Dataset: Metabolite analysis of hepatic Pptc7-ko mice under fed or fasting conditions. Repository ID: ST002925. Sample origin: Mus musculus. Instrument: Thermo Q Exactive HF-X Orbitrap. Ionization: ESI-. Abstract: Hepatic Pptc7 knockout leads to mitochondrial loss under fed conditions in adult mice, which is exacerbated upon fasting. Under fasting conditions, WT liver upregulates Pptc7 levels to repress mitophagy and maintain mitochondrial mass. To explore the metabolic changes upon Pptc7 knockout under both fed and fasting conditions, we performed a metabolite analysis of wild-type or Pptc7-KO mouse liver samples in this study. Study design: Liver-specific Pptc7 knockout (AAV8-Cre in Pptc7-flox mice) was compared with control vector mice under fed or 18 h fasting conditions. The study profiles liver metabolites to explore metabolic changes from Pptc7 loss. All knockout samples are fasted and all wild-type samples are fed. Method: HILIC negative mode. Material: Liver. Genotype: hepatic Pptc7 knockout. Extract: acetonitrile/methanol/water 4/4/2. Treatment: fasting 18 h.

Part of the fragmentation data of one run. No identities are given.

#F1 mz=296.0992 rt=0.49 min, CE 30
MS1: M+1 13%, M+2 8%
Peak m/z     rel. int.
-------------------------
188.1108     100
296.0989     10

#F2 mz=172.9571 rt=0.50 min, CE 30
Peak m/z     rel. int.
-------------------------
154.9465     100
172.9571     13

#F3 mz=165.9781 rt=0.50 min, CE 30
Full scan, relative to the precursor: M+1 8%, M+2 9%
Peak m/z     rel. int.
-------------------------
134.0060     2
165.9782     100

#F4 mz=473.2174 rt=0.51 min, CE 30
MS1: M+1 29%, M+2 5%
Peak m/z     rel. int.
-------------------------
59.0127      100
94.9795      5

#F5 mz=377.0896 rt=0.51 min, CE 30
Peak m/z     rel. int.
-------------------------
282.2518     4
297.1130     5
298.1164     100

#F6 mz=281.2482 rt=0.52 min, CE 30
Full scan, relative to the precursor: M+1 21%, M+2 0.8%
Peak m/z     rel. int.
-------------------------
281.2484     100

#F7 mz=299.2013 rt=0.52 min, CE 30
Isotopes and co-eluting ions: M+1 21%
Peak m/z     rel. int.
-------------------------
298.8655     1
299.2014     100

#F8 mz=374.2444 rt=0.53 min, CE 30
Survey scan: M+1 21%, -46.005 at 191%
Peak m/z     rel. int.
-------------------------
124.0063     1
374.2446     100

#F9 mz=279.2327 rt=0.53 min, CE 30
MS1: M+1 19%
Peak m/z     rel. int.
-------------------------
261.2217     1
279.2327     100

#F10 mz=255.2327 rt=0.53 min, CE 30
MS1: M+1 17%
Peak m/z     rel. int.
-------------------------
255.2327     100

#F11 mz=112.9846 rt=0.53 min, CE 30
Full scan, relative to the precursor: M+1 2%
Peak m/z     rel. int.
-------------------------
68.9946      100
112.9845     6

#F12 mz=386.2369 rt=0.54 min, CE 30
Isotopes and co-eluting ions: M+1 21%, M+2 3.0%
Peak m/z     rel. int.
-------------------------
124.0064     2
386.2371     100

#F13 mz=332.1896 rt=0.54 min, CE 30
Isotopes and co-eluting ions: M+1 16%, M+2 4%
Peak m/z     rel. int.
-------------------------
79.9561      1
124.0064     1
332.1899     100

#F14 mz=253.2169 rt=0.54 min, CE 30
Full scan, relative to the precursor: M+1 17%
Peak m/z     rel. int.
-------------------------
252.9568     1
253.2170     100

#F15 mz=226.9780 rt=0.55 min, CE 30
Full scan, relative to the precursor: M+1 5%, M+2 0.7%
Peak m/z     rel. int.
-------------------------
68.9946      25
112.9846     100

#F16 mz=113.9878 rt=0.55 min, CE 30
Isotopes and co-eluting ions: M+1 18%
Peak m/z     rel. int.
-------------------------
68.9947      100
69.9980      94
113.9879     14

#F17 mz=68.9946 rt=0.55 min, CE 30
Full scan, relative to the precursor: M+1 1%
Peak m/z     rel. int.
-------------------------
52.1951      2
54.7852      2
58.1566      2
61.9496      2
63.7844      2
68.9946      100

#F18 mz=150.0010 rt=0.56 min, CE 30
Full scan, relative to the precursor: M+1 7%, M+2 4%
Peak m/z     rel. int.
-------------------------
149.8822     1
150.0010     100
150.1231     1

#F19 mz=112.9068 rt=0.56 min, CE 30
Peak m/z     rel. int.
-------------------------
68.9946      100

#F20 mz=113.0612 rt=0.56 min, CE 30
Peak m/z     rel. int.
-------------------------
68.9947      100

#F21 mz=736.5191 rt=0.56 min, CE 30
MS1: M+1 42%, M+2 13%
Peak m/z     rel. int.
-------------------------
279.2325     1
736.5196     100

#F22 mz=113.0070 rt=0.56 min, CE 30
Peak m/z     rel. int.
-------------------------
68.9947      100

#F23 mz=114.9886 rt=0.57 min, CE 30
Peak m/z     rel. int.
-------------------------
68.9946      100
114.9886     6

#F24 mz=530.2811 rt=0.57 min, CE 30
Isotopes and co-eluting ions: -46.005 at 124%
Peak m/z     rel. int.
-------------------------
68.9946      1
79.9563      1
80.9641      1
96.9590      3
112.9845     3
122.9747     3
124.0063     2
130.0864     1
152.9949     1
258.2299     1
301.2171     1
302.2203     4
530.2825     100

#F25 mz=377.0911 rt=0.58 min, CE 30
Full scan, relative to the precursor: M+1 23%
Peak m/z     rel. int.
-------------------------
80.9641      5
96.9590      10
112.9845     15
124.0063     100
166.0169     5
248.1143     5
249.1179     10
264.1578     8
360.1484     18

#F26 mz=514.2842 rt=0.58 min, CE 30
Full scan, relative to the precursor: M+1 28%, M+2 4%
Peak m/z     rel. int.
-------------------------
514.2842     100

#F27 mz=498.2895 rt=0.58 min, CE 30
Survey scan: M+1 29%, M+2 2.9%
Peak m/z     rel. int.
-------------------------
497.5654     1
498.2892     100

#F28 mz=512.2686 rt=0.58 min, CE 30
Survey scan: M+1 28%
Peak m/z     rel. int.
-------------------------
511.5219     1
512.2683     100

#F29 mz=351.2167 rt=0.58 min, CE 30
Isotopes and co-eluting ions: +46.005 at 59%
Peak m/z     rel. int.
-------------------------
59.0127      6
96.9590      6
255.2329     6
269.2120     8
271.0974     4
273.1947     100
307.1842     4
351.2175     32

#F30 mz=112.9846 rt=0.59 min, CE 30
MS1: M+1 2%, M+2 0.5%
Peak m/z     rel. int.
-------------------------
68.9947      100
112.9846     7
